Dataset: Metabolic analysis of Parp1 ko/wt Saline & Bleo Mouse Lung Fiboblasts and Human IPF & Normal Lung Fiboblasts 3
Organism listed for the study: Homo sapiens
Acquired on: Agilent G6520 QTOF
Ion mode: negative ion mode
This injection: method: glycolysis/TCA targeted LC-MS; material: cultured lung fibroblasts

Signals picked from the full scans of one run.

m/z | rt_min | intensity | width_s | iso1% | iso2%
863.243 | 10.86 | 9.4e2 | 37 | 37 | -
312.064 | 10.86 | 8.2e2 | 16 | - | -
582.254 | 10.87 | 3.4e3 | 13 | - | -
364.908 | 10.87 | 8.0e2 | 7 | - | -
509.043 | 10.89 | 2.2e3 | 13 | 20 | 41
437.265 | 10.89 | 1.8e3 | 13 | - | -
584.258 | 10.89 | 1.4e3 | 13 | - | -
345.089 | 10.89 | 9.9e2 | 39 | - | -
628.234 | 10.89 | 9.1e2 | 11 | - | -
759.146 | 10.89 | 8.7e2 | 28 | - | -
95.024 | 10.89 | 8.6e2 | 34 | - | -
548.292 | 10.89 | 7.3e2 | 16 | - | -
273.018 | 10.91 | 1.9e3 | 23 | - | -
566.999 | 10.91 | 1.2e3 | 14 | - | -
583.283 | 10.91 | 1.2e3 | 11 | - | -
568.996 | 10.91 | 1.0e3 | 12 | - | -
212.019 | 10.91 | 9.3e2 | 20 | - | -
783.319 | 10.91 | 7.3e2 | 9 | - | -
446.254 | 10.92 | 1.4e3 | 27 | - | -
235.039 | 10.92 | 1.3e3 | 37 | - | -
626.220 | 10.92 | 1.3e3 | 15 | 37 | -
425.107 | 10.92 | 1.2e3 | 49 | - | -
302.038 | 10.92 | 8.1e2 | 9 | - | -
189.008 | 10.94 | 2.1e3 | 6 | - | -
408.283 | 10.94 | 9.9e2 | 29 | - | -
604.237 | 10.96 | 2.0e3 | 17 | 34 | 42
283.082 | 10.96 | 1.7e3 | 16 | - | -
626.226 | 10.96 | 1.2e3 | 13 | 42 | -
191.009 | 10.96 | 9.3e2 | 10 | - | -
389.920 | 10.97 | 2.6e3 | 19 | - | -
983.997 | 10.97 | 1.6e3 | 30 | - | -
445.879 | 10.97 | 1.5e3 | 18 | - | -
884.008 | 10.97 | 9.0e2 | 41 | - | -
331.962 | 10.99 | 3.4e3 | 17 | - | -
387.922 | 10.99 | 2.5e3 | 17 | - | -
580.238 | 10.99 | 1.6e3 | 12 | - | -
449.875 | 10.99 | 1.0e3 | 9 | - | -
131.150 | 10.99 | 9.3e2 | 31 | - | -
183.959 | 10.99 | 8.6e2 | 6 | - | -
263.054 | 11.01 | 1.7e3 | 28 | - | -
330.918 | 11.01 | 8.3e2 | 14 | - | -
623.746 | 11.01 | 7.6e2 | 11 | - | -
447.879 | 11.02 | 1.5e3 | 18 | - | -
232.924 | 11.02 | 1.0e3 | 18 | - | -
232.117 | 11.02 | 7.7e2 | 14 | - | -
408.278 | 11.02 | 7.6e2 | 22 | - | -
503.838 | 11.02 | 7.4e2 | 11 | - | -
602.224 | 11.04 | 1.8e3 | 12 | - | -
1007.985 | 11.04 | 1.0e3 | 28 | - | -
191.006 | 11.04 | 8.4e2 | 13 | - | -
455.087 | 11.04 | 7.6e2 | 27 | - | -
181.965 | 11.06 | 2.0e3 | 81 | - | -
407.279 | 11.07 | 3.3e3 | 22 | - | -
164.038 | 11.07 | 3.1e3 | 24 | - | -
1005.969 | 11.07 | 2.2e3 | 63 | - | -
755.982 | 11.07 | 2.1e3 | 48 | - | -
172.957 | 11.07 | 1.6e3 | 21 | - | -
505.836 | 11.07 | 1.3e3 | 12 | - | -
258.919 | 11.07 | 1.2e3 | 14 | - | -
154.946 | 11.07 | 1.2e3 | 18 | - | -
239.115 | 11.07 | 9.9e2 | 16 | - | -
212.023 | 11.07 | 9.5e2 | 18 | - | -
183.963 | 11.07 | 7.7e2 | 15 | - | -
208.934 | 11.09 | 2.8e3 | 25 | 19 | 49
520.265 | 11.09 | 2.4e3 | 13 | 34 | -
195.810 | 11.11 | 1.3e3 | 24 | - | -
186.112 | 11.11 | 1.0e3 | 11 | - | -
270.976 | 11.12 | 2.3e3 | 17 | - | -
286.932 | 11.12 | 2.3e3 | 15 | - | -
130.050 | 11.12 | 2.1e3 | 13 | - | -
364.909 | 11.12 | 1.4e3 | 13 | 29 | -
231.043 | 11.12 | 1.3e3 | 13 | - | -
554.225 | 11.12 | 8.4e2 | 11 | - | -
173.005 | 11.12 | 7.7e2 | 12 | - | -
402.963 | 11.12 | 7.5e2 | 7 | - | -
959.974 | 11.14 | 3.3e3 | 51 | 15 | -
297.055 | 11.14 | 1.7e3 | 8 | - | -
280.980 | 11.14 | 1.4e3 | 5 | - | -
309.082 | 11.14 | 1.3e3 | 11 | - | -
417.118 | 11.14 | 1.2e3 | 14 | - | -
757.978 | 11.14 | 9.1e2 | 50 | - | -
160.842 | 11.14 | 7.8e2 | 12 | - | -
154.880 | 11.16 | 1.6e3 | 21 | - | -
429.239 | 11.16 | 1.1e3 | 10 | - | -
192.957 | 11.16 | 8.5e2 | 58 | - | -
250.040 | 11.17 | 2.2e3 | 14 | - | -
226.968 | 11.17 | 2.0e3 | 12 | - | -
204.034 | 11.17 | 2.0e3 | 11 | - | -
300.988 | 11.17 | 1.7e3 | 11 | - | -
208.845 | 11.17 | 1.6e3 | 23 | - | -
301.039 | 11.17 | 1.3e3 | 11 | - | -
115.021 | 11.17 | 1.1e3 | 15 | - | -
152.998 | 11.17 | 8.3e2 | 8 | - | -
258.994 | 11.19 | 2.0e3 | 12 | - | -
403.044 | 11.19 | 1.6e3 | 7 | - | -
197.807 | 11.19 | 1.4e3 | 28 | - | -
215.100 | 11.19 | 1.2e3 | 11 | - | -
307.047 | 11.19 | 7.7e2 | 5 | - | -
186.108 | 11.19 | 7.6e2 | 5 | - | -
125.003 | 11.21 | 2.6e3 | 11 | - | -
203.020 | 11.21 | 9.9e2 | 9 | - | -
372.914 | 11.21 | 9.6e2 | 8 | - | -
221.146 | 11.21 | 8.1e2 | 11 | - | -
1007.993 | 11.21 | 7.7e2 | 34 | - | -
272.794 | 11.22 | 3.0e3 | 16 | - | -
160.061 | 11.22 | 2.8e3 | 13 | - | -
314.956 | 11.22 | 1.2e3 | 8 | - | -
96.921 | 11.22 | 1.2e3 | 19 | - | -
316.119 | 11.22 | 1.0e3 | 11 | - | -
1024.039 | 11.24 | 3.3e3 | 18 | - | -
446.670 | 11.24 | 2.2e3 | 14 | - | -
384.716 | 11.24 | 1.9e3 | 17 | - | -
208.843 | 11.24 | 1.8e3 | 22 | - | -
910.031 | 11.24 | 1.1e3 | 25 | - | -
215.097 | 11.24 | 9.4e2 | 9 | - | -
432.866 | 11.24 | 8.2e2 | 12 | - | -
469.098 | 11.24 | 7.4e2 | 9 | - | -
566.584 | 11.24 | 7.4e2 | 10 | - | -
146.080 | 11.26 | 3.3e3 | 14 | - | -
502.630 | 11.26 | 3.3e3 | 15 | - | -
442.675 | 11.26 | 3.0e3 | 14 | - | -
210.841 | 11.26 | 2.7e3 | 18 | - | -
386.714 | 11.26 | 2.5e3 | 13 | - | -
564.583 | 11.26 | 1.9e3 | 12 | - | -
618.548 | 11.26 | 1.5e3 | 11 | - | -
212.838 | 11.26 | 1.5e3 | 20 | - | -
506.624 | 11.26 | 1.4e3 | 13 | - | -
388.711 | 11.26 | 1.3e3 | 13 | - | -
440.677 | 11.26 | 1.3e3 | 14 | - | -
220.107 | 11.26 | 1.2e3 | 14 | - | -
622.540 | 11.26 | 8.8e2 | 11 | - | -
444.671 | 11.27 | 3.3e3 | 16 | - | -
328.755 | 11.27 | 2.9e3 | 16 | - | -
504.627 | 11.27 | 2.7e3 | 13 | - | -
500.633 | 11.27 | 2.6e3 | 16 | - | -
558.591 | 11.27 | 2.4e3 | 13 | - | -
324.761 | 11.27 | 2.2e3 | 13 | - | -
88.040 | 11.27 | 1.1e3 | 15 | - | -
448.667 | 11.27 | 1.1e3 | 14 | - | -
382.721 | 11.27 | 9.3e2 | 12 | - | -
498.635 | 11.27 | 9.2e2 | 14 | - | -
199.805 | 11.27 | 8.9e2 | 20 | - | -
302.054 | 11.27 | 7.3e2 | 13 | - | -
160.998 | 11.29 | 2.1e3 | 17 | - | -
792.422 | 11.29 | 1.6e3 | 9 | - | -
330.753 | 11.29 | 1.5e3 | 16 | - | -
620.543 | 11.29 | 1.5e3 | 13 | - | -
736.462 | 11.29 | 1.1e3 | 9 | - | -
316.950 | 11.29 | 8.9e2 | 15 | - | -
790.426 | 11.29 | 8.8e2 | 14 | - | -
680.501 | 11.29 | 8.6e2 | 13 | - | -
116.036 | 11.29 | 8.2e2 | 19 | - | -
562.585 | 11.31 | 2.8e3 | 13 | - | -
794.421 | 11.31 | 2.4e3 | 11 | - | -
796.416 | 11.31 | 2.1e3 | 11 | - | -
276.061 | 11.31 | 1.9e3 | 12 | - | -
256.077 | 11.31 | 1.7e3 | 13 | - | -
798.412 | 11.31 | 1.2e3 | 10 | - | -
322.078 | 11.31 | 1.1e3 | 10 | - | -
678.506 | 11.31 | 1.1e3 | 14 | - | -
940.005 | 11.31 | 1.1e3 | 21 | - | -
1025.040 | 11.31 | 1.1e3 | 20 | - | -
134.894 | 11.31 | 9.7e2 | 9 | - | -
185.042 | 11.32 | 3.0e3 | 16 | - | -
217.007 | 11.32 | 2.5e3 | 34 | - | -
383.113 | 11.32 | 2.4e3 | 23 | - | -
174.017 | 11.32 | 1.8e3 | 16 | - | -
676.508 | 11.32 | 8.9e2 | 11 | - | -
616.549 | 11.32 | 8.2e2 | 15 | - | -
281.033 | 11.32 | 7.6e2 | 9 | - | -
162.995 | 11.32 | 7.6e2 | 19 | - | -
256.237 | 11.34 | 1.8e3 | 11 | - | -
250.834 | 11.34 | 1.1e3 | 17 | - | -
441.072 | 11.34 | 7.3e2 | 18 | - | -
253.029 | 11.36 | 1.3e3 | 14 | - | -
335.033 | 11.37 | 1.3e3 | 16 | - | -
127.002 | 11.37 | 9.6e2 | 8 | - | -
248.837 | 11.37 | 9.0e2 | 17 | - | -
227.201 | 11.39 | 8.2e2 | 27 | - | -
548.639 | 11.39 | 7.3e2 | 6 | - | -
300.105 | 11.41 | 1.3e3 | 18 | - | -
292.845 | 11.41 | 1.1e3 | 19 | - | -
290.848 | 11.41 | 9.5e2 | 7 | - | -
203.023 | 11.41 | 8.7e2 | 12 | - | -
469.094 | 11.42 | 2.2e3 | 11 | 22 | -
314.891 | 11.42 | 1.5e3 | 25 | - | -
398.889 | 11.42 | 9.6e2 | 13 | - | -
210.952 | 11.42 | 7.8e2 | 15 | - | -
274.879 | 11.42 | 7.8e2 | 8 | - | -
187.990 | 11.44 | 1.6e3 | 17 | - | -
316.888 | 11.44 | 1.3e3 | 36 | - | -
425.108 | 11.46 | 1.2e3 | 21 | - | -
256.850 | 11.46 | 7.9e2 | 10 | - | -
129.036 | 11.47 | 2.2e3 | 7 | - | -
301.096 | 11.47 | 2.0e3 | 7 | - | -
504.938 | 11.47 | 1.2e3 | 10 | - | -
480.894 | 11.47 | 8.3e2 | 14 | - | -
150.015 | 11.47 | 8.1e2 | 14 | - | -
452.092 | 11.51 | 2.1e3 | 17 | 33 | -
478.895 | 11.51 | 9.7e2 | 53 | - | -
234.999 | 11.51 | 8.3e2 | 13 | - | -
340.933 | 11.52 | 2.1e3 | 55 | - | -
420.941 | 11.52 | 2.1e3 | 12 | - | -
240.049 | 11.52 | 1.8e3 | 11 | - | -
465.106 | 11.52 | 1.5e3 | 18 | - | -
296.925 | 11.52 | 1.5e3 | 72 | - | -
315.111 | 11.52 | 1.0e3 | 11 | - | -
666.939 | 11.52 | 1.0e3 | 8 | - | -
215.049 | 11.52 | 9.5e2 | 13 | - | -
227.069 | 11.52 | 7.6e2 | 17 | - | -
207.977 | 11.54 | 7.3e2 | 6 | - | -
298.922 | 11.56 | 8.9e2 | 40 | - | -
321.125 | 11.56 | 8.0e2 | 16 | - | -
156.027 | 11.56 | 7.7e2 | 61 | - | -
562.890 | 11.56 | 7.5e2 | 10 | - | -
176.042 | 11.57 | 9.9e2 | 13 | - | -
224.023 | 11.57 | 8.1e2 | 10 | - | -
642.892 | 11.57 | 7.7e2 | 15 | - | -
135.033 | 11.57 | 7.6e2 | 11 | - | -
335.029 | 11.59 | 1.2e3 | 8 | - | -
610.900 | 11.59 | 9.9e2 | 12 | - | -
422.941 | 11.61 | 1.5e3 | 9 | - | -
199.085 | 11.61 | 1.4e3 | 15 | - | -
984.005 | 11.61 | 1.1e3 | 18 | - | -
258.930 | 11.61 | 1.1e3 | 46 | - | -
398.893 | 11.61 | 8.4e2 | 31 | - | -
263.012 | 11.62 | 2.2e3 | 14 | - | -
281.248 | 11.62 | 1.6e3 | 101 | - | -
504.946 | 11.62 | 1.3e3 | 15 | - | -
187.023 | 11.62 | 9.6e2 | 58 | - | -
642.898 | 11.62 | 9.4e2 | 32 | - | -
380.932 | 11.62 | 8.0e2 | 13 | - | -
337.233 | 11.62 | 7.6e2 | 30 | - | -
364.893 | 11.62 | 7.5e2 | 18 | - | -
277.064 | 11.64 | 3.3e3 | 17 | - | -
171.134 | 11.64 | 1.2e3 | 27 | - | -
157.008 | 11.64 | 1.1e3 | 16 | - | -
381.047 | 11.64 | 9.9e2 | 15 | - | -
218.101 | 11.66 | 1.3e3 | 10 | - | -
378.928 | 11.66 | 9.3e2 | 7 | - | -
146.047 | 11.66 | 8.9e2 | 24 | - | -
748.920 | 11.66 | 8.9e2 | 7 | - | -
321.131 | 11.66 | 8.4e2 | 9 | - | -
644.907 | 11.66 | 7.4e2 | 11 | - | -
338.936 | 11.67 | 3.1e3 | 59 | - | -
176.982 | 11.67 | 2.2e3 | 20 | - | -
1058.044 | 11.67 | 1.2e3 | 7 | - | -
359.067 | 11.67 | 9.6e2 | 15 | - | -
396.895 | 11.67 | 9.1e2 | 32 | - | -
584.859 | 11.67 | 9.0e2 | 25 | - | -
1052.810 | 11.67 | 8.4e2 | 9 | - | -
702.841 | 11.67 | 8.1e2 | 16 | - | -
1057.797 | 11.67 | 7.8e2 | 11 | 113 | -
1058.545 | 11.67 | 7.5e2 | 11 | - | -
590.938 | 11.67 | 7.3e2 | 7 | - | -
420.938 | 11.69 | 2.6e3 | 53 | - | -
198.975 | 11.69 | 2.1e3 | 22 | - | -
422.935 | 11.69 | 1.5e3 | 58 | - | -
322.967 | 11.69 | 1.2e3 | 40 | - | -
668.852 | 11.69 | 8.0e2 | 10 | - | -
656.995 | 11.71 | 1.5e3 | 13 | - | -
552.943 | 11.71 | 1.1e3 | 15 | - | -
224.025 | 11.71 | 1.0e3 | 6 | - | -
566.896 | 11.71 | 8.1e2 | 18 | - | -
193.053 | 11.72 | 2.0e3 | 19 | - | -
256.932 | 11.72 | 1.3e3 | 50 | - | -
363.982 | 11.72 | 1.0e3 | 53 | - | -
1007.980 | 11.72 | 7.3e2 | 14 | - | -
526.902 | 11.74 | 1.5e3 | 30 | - | -
227.066 | 11.74 | 9.5e2 | 32 | - | -
560.898 | 11.74 | 9.1e2 | 27 | - | -
222.935 | 11.74 | 8.3e2 | 25 | - | -
499.034 | 11.74 | 7.8e2 | 26 | - | -
586.948 | 11.76 | 1.1e3 | 20 | - | -
730.890 | 11.76 | 8.3e2 | 20 | - | -
527.983 | 11.76 | 8.0e2 | 22 | - | -
797.032 | 11.77 | 1.1e3 | 12 | - | -
257.045 | 11.77 | 1.0e3 | 14 | - | -
249.035 | 11.77 | 9.0e2 | 9 | - | -
690.971 | 11.79 | 2.1e3 | 12 | - | -
444.899 | 11.79 | 1.1e3 | 28 | - | -
214.045 | 11.79 | 9.2e2 | 8 | - | -
672.939 | 11.79 | 8.1e2 | 11 | - | -
502.857 | 11.79 | 7.4e2 | 55 | - | -
528.981 | 11.81 | 1.7e3 | 20 | - | -
417.033 | 11.81 | 1.5e3 | 21 | - | -
335.032 | 11.81 | 1.4e3 | 23 | - | -
346.018 | 11.81 | 7.9e2 | 11 | - | -
634.945 | 11.81 | 7.9e2 | 18 | - | -
610.900 | 11.82 | 1.1e3 | 13 | - | -
528.900 | 11.82 | 1.0e3 | 45 | - | -
362.897 | 11.82 | 1.0e3 | 37 | - | -
316.891 | 11.82 | 1.0e3 | 8 | - | -
306.937 | 11.82 | 8.0e2 | 30 | - | -
754.934 | 11.82 | 7.6e2 | 22 | - | -
820.987 | 11.84 | 1.1e3 | 13 | - | -
566.983 | 11.84 | 8.9e2 | 26 | - | -
307.024 | 11.84 | 8.8e2 | 17 | - | -
552.938 | 11.84 | 7.7e2 | 9 | - | -
307.114 | 11.86 | 1.5e3 | 26 | - | -
532.977 | 11.86 | 7.5e2 | 19 | - | -
502.940 | 11.87 | 2.2e3 | 59 | - | -
714.950 | 11.87 | 2.2e3 | 12 | - | -
584.939 | 11.87 | 1.9e3 | 59 | - | -
484.979 | 11.87 | 1.7e3 | 56 | - | -
253.030 | 11.87 | 9.7e2 | 24 | - | -
249.039 | 11.87 | 9.3e2 | 5 | - | -
389.113 | 11.87 | 8.5e2 | 24 | - | -
726.889 | 11.87 | 8.4e2 | 15 | - | -
715.033 | 11.89 | 2.9e3 | 12 | - | -
446.980 | 11.89 | 2.2e3 | 43 | - | -
282.974 | 11.89 | 2.1e3 | 61 | - | -
208.067 | 11.89 | 9.4e2 | 11 | - | -
253.216 | 11.89 | 8.2e2 | 41 | - | -
364.977 | 11.91 | 3.2e3 | 63 | - | -
690.985 | 11.91 | 2.8e3 | 11 | - | -
586.944 | 11.91 | 1.5e3 | 26 | - | -
257.049 | 11.91 | 1.1e3 | 35 | - | -
404.970 | 11.91 | 1.0e3 | 39 | - | -
121.031 | 11.91 | 9.2e2 | 58 | - | -
460.936 | 11.91 | 9.1e2 | 82 | - | -
696.976 | 11.91 | 8.2e2 | 12 | - | -
446.896 | 11.91 | 8.0e2 | 26 | - | -
754.949 | 11.91 | 7.9e2 | 8 | - | -
241.217 | 11.92 | 1.2e3 | 61 | - | -
340.982 | 11.92 | 1.1e3 | 28 | - | -
832.908 | 11.92 | 1.0e3 | 26 | - | -
591.014 | 11.92 | 8.3e2 | 13 | - | -
574.990 | 11.94 | 3.3e3 | 58 | - | -
1176.233 | 11.94 | 1.6e3 | 27 | - | -
363.064 | 11.94 | 1.4e3 | 11 | - | -
983.991 | 11.94 | 1.4e3 | 26 | - | -
581.955 | 11.94 | 1.2e3 | 14 | - | -
668.935 | 11.94 | 1.2e3 | 24 | - | -
978.965 | 11.94 | 9.9e2 | 27 | - | -
200.972 | 11.94 | 9.3e2 | 62 | - | -
1080.005 | 11.94 | 7.6e2 | 48 | - | -
608.983 | 11.96 | 3.5e3 | 31 | 26 | 42
224.023 | 11.96 | 1.5e3 | 69 | - | -
648.910 | 11.96 | 9.1e2 | 11 | - | -
938.930 | 11.96 | 7.6e2 | 14 | - | -
143.021 | 11.97 | 2.2e3 | 97 | - | -
373.009 | 11.97 | 9.7e2 | 44 | - | -
486.970 | 11.97 | 8.7e2 | 75 | - | -
960.962 | 11.97 | 8.7e2 | 15 | - | -
235.176 | 11.97 | 8.5e2 | 11 | - | -
305.180 | 11.97 | 7.9e2 | 29 | - | -
890.873 | 11.97 | 7.4e2 | 22 | - | -
263.054 | 11.99 | 1.7e3 | 19 | - | -
856.965 | 11.99 | 1.6e3 | 48 | - | -
193.054 | 11.99 | 1.6e3 | 12 | - | -
241.219 | 11.99 | 1.2e3 | 7 | - | -
445.985 | 11.99 | 1.1e3 | 42 | - | -
171.136 | 11.99 | 9.8e2 | 36 | - | -
716.939 | 11.99 | 9.8e2 | 24 | - | -
299.004 | 11.99 | 8.4e2 | 16 | - | -
117.975 | 11.99 | 7.9e2 | 45 | - | -
291.008 | 11.99 | 7.6e2 | 5 | - | -
455.005 | 11.99 | 7.3e2 | 6 | - | -
528.979 | 12.01 | 1.9e3 | 21 | - | -
552.032 | 12.01 | 1.6e3 | 46 | - | -
60.017 | 12.01 | 1.3e3 | 74 | - | -
672.942 | 12.01 | 1.1e3 | 50 | - | -
902.960 | 12.01 | 7.5e2 | 7 | - | -
608.898 | 12.02 | 1.4e3 | 6 | - | -
307.021 | 12.02 | 8.7e2 | 10 | - | -
176.044 | 12.04 | 1.6e3 | 53 | - | -
772.989 | 12.04 | 1.3e3 | 7 | - | -
772.901 | 12.04 | 1.1e3 | 7 | - | -
271.086 | 12.04 | 8.7e2 | 51 | - | -
854.989 | 12.04 | 8.1e2 | 19 | - | -
527.988 | 12.04 | 7.6e2 | 31 | - | -
666.940 | 12.06 | 1.2e3 | 10 | - | -
774.926 | 12.06 | 1.0e3 | 6 | - | -
388.941 | 12.06 | 1.0e3 | 28 | - | -
820.981 | 12.07 | 1.3e3 | 7 | - | -
552.944 | 12.07 | 1.1e3 | 18 | - | -
634.944 | 12.07 | 8.7e2 | 11 | - | -
724.897 | 12.07 | 8.0e2 | 11 | - | -
320.972 | 12.09 | 3.3e3 | 100 | - | -
550.946 | 12.09 | 2.5e3 | 70 | - | -
656.991 | 12.09 | 2.5e3 | 48 | - | -
632.947 | 12.09 | 2.1e3 | 55 | - | -
586.951 | 12.09 | 1.1e3 | 8 | - | -
422.988 | 12.09 | 8.7e2 | 8 | - | -
960.951 | 12.09 | 7.7e2 | 24 | - | -
389.024 | 12.11 | 9.2e2 | 8 | - | -
610.898 | 12.11 | 8.6e2 | 5 | - | -
455.010 | 12.11 | 8.6e2 | 23 | - | -
281.066 | 12.11 | 8.1e2 | 17 | - | -
738.990 | 12.12 | 2.0e3 | 53 | - | -
363.067 | 12.12 | 1.8e3 | 26 | - | -
614.981 | 12.12 | 1.4e3 | 56 | - | -
532.980 | 12.12 | 1.2e3 | 61 | - | -
378.928 | 12.12 | 8.7e2 | 16 | - | -
830.928 | 12.12 | 8.6e2 | 8 | - | -
808.880 | 12.12 | 8.1e2 | 22 | - | -
340.988 | 12.14 | 1.3e3 | 17 | - | -
225.096 | 12.14 | 1.2e3 | 17 | - | -
404.967 | 12.14 | 1.0e3 | 24 | - | -
